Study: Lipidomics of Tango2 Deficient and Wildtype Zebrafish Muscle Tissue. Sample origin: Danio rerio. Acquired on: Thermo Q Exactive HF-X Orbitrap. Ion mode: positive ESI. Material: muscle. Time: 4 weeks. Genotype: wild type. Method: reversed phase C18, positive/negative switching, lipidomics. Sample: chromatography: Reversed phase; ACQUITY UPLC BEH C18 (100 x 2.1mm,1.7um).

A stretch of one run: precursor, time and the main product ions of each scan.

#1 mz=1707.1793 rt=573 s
M/Z	125.0001	184.0736	185.0771
I	4	100	5

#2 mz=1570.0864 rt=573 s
M/Z	125.0001	184.0736	806.5682
I	3	100	5

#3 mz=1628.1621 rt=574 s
M/Z	125.0001	184.0735	185.0771
I	4	100	6

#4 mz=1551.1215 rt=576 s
M/Z	125.0000	184.0736	185.0771
I	4	100	6

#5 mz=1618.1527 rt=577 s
M/Z	125.0000	184.0735	185.0770	186.0780	198.0891	629.5123	812.5787
I	5	100	13	6	3	7	5

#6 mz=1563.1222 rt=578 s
M/Z	125.0001	184.0737	185.0771	806.5704
I	4	100	6	2

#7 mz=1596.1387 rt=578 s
M/Z	125.0002	184.0736	790.5773
I	4	100	2

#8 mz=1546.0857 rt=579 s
M/Z	125.0003	184.0736	806.5719
I	3	100	5

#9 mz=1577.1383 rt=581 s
M/Z	125.0002	184.0737	185.0773
I	3	100	6

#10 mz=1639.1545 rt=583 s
M/Z	125.0002	184.0737	185.0772
I	4	100	5

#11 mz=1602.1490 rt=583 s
M/Z	125.0001	184.0736	770.5704	832.5858
I	4	100	3	3

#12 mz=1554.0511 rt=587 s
M/Z	107.0856	109.1015	117.0702	119.0859	121.1015	124.9999	131.0856	133.1015	145.1012	184.0735	185.0772	186.0774	239.2370	265.2523	313.2742	339.2897	354.2799	623.5038	649.5200
I	3	3	3	3	2	4	4	2	3	100	9	2	2	2	2	3	3	65	74

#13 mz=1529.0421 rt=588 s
M/Z	107.0862	109.1016	117.0704	119.0859	123.1171	125.0002	131.0858	133.1014	143.0857	145.1013	159.1167	184.0736	185.0770	239.2368	282.2800	313.2739	354.2782	385.2761	623.5043	624.5075
I	3	4	4	4	2	3	6	3	2	4	2	65	6	3	2	6	3	2	100	83

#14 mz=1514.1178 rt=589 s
M/Z	125.0002	184.0736	732.5541	782.5716
I	3	100	2	2

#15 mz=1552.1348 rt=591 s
M/Z	125.0000	184.0735
I	3	100

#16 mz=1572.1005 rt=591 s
M/Z	125.0002	184.0736	782.5715
I	4	100	3

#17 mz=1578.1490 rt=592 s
M/Z	125.0000	184.0735
I	3	100

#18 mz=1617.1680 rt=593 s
M/Z	125.0001	184.0736	185.0771	809.5912
I	4	100	6	3

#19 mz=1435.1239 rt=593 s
M/Z	125.0000	184.0735	732.5556
I	3	100	3

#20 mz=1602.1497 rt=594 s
M/Z	125.0002	184.0736	782.5710	820.5884
I	3	100	3	3

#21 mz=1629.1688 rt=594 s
M/Z	125.0001	184.0736	185.0771
I	4	100	6

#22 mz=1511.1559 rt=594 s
M/Z	125.0002	184.0735	808.5861
I	3	100	3

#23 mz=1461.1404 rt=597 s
M/Z	125.0001	184.0736	758.5678
I	4	100	3

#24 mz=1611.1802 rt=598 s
M/Z	125.0001	184.0736	185.0770
I	4	100	6

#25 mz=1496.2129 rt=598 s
M/Z	125.0001	184.0736	758.5700
I	4	100	3

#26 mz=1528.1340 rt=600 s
M/Z	125.0002	184.0736	185.0771	198.0892	502.3297	758.5682	770.5704
I	3	100	2	3	3	3	3

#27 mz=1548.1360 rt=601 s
M/Z	125.0002	184.0736	198.0891	758.5674	790.5847
I	3	100	2	4	5

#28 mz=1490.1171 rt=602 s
M/Z	125.0001	184.0735	732.5558	758.5717
I	3	100	4	4

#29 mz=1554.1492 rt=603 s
M/Z	125.0000	184.0736	185.0771	198.0894	502.3301	758.5676	796.5910
I	4	100	3	4	3	2	2

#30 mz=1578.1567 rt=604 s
M/Z	125.0001	184.0737	185.0771
I	4	100	5

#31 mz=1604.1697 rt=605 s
M/Z	125.0002	184.0736	185.0771	784.5875	820.5880
I	4	100	3	2	2

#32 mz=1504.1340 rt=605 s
M/Z	125.0001	184.0736	720.5551	784.5872
I	3	100	3	3

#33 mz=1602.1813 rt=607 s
M/Z	125.0001	184.0736	185.0771
I	4	100	6

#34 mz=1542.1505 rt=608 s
M/Z	125.0001	184.0736	758.5712	784.5835
I	3	100	4	3

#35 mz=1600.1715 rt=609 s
M/Z	125.0000	184.0736	792.5909	808.5881
I	3	100	4	2

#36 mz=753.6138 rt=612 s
M/Z	86.0970	184.0736
I	5	100

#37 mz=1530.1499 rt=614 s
M/Z	125.0003	184.0736	746.5724	784.5875
I	3	100	2	3

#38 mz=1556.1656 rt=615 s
M/Z	125.0001	184.0735	772.5844	784.5847
I	3	100	2	2

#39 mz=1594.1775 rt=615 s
M/Z	125.0001	184.0736	185.0772	784.5855	810.6018
I	3	100	3	3	2

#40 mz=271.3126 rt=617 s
M/Z	67.0548	82.0657	96.0813	271.3126
I	1	4	1	100

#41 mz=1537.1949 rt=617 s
M/Z	125.0001	184.0735	753.6133	784.5862
I	3	100	4	4

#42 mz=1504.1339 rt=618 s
M/Z	125.0004	184.0735	720.5526	784.5858
I	3	100	3	3

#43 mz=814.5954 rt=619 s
M/Z	86.0970	125.0001	184.0735
I	6	3	100

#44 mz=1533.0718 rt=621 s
M/Z	107.0863	109.1016	117.0704	119.0859	121.1019	123.1172	125.0002	131.0858	145.1015	184.0737	185.0771	186.0785	201.1642	328.2636	341.3054	342.3091	625.5200	626.5237
I	2	4	4	3	2	2	4	4	3	100	14	4	3	3	32	9	57	48

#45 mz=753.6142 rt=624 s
M/Z	86.0971	125.0003	184.0737
I	6	3	100

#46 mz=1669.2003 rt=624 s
M/Z	125.0001	184.0736	185.0772	834.6003	835.6057
I	4	100	5	3	3

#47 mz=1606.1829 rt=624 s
M/Z	125.0001	184.0736	772.5876	834.5980
I	3	100	3	3

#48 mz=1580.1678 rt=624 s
M/Z	125.0002	184.0736	746.5692	834.6014
I	3	100	3	3

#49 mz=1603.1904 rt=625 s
M/Z	125.0002	184.0736	185.0770	768.5895
I	4	100	6	2

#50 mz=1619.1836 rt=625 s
M/Z	125.0001	184.0736	185.0772	784.5873	835.6051
I	3	100	7	2	2

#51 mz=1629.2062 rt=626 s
M/Z	125.0002	184.0736	185.0771
I	4	100	6

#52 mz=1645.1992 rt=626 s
M/Z	125.0001	184.0736	185.0771
I	4	100	6

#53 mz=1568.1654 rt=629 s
M/Z	125.0001	184.0735	734.5702	834.6032
I	3	100	3	4

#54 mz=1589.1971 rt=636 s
M/Z	125.0001	184.0736	185.0771
I	4	100	5

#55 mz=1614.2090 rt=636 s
M/Z	125.0002	184.0736	760.5861	854.6277
I	3	100	4	5

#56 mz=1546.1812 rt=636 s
M/Z	125.0001	184.0736	760.5873	786.6026
I	3	100	4	4

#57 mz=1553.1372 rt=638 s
M/Z	125.0003	184.0737	185.0772	760.5856	761.5904
I	3	100	7	4	4

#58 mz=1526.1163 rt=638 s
M/Z	125.0002	184.0736	734.5704
I	3	100	7

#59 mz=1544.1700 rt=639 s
M/Z	125.0000	184.0736	734.5696	810.5990
I	3	100	3	2

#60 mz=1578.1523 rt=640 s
M/Z	125.0002	184.0736	786.6019
I	3	100	7

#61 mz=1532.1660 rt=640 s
M/Z	125.0002	184.0736	185.0770	198.0895	478.3309	504.3452	760.5872	772.5890
I	3	100	3	3	2	2	2	2

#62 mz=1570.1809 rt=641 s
M/Z	125.0001	184.0736	760.5869	810.6014
I	3	100	4	4

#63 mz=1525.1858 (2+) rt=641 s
M/Z	125.0002	184.0736	185.0771	186.0781	187.0815	762.5927	763.5946
I	4	100	23	14	2	3	3
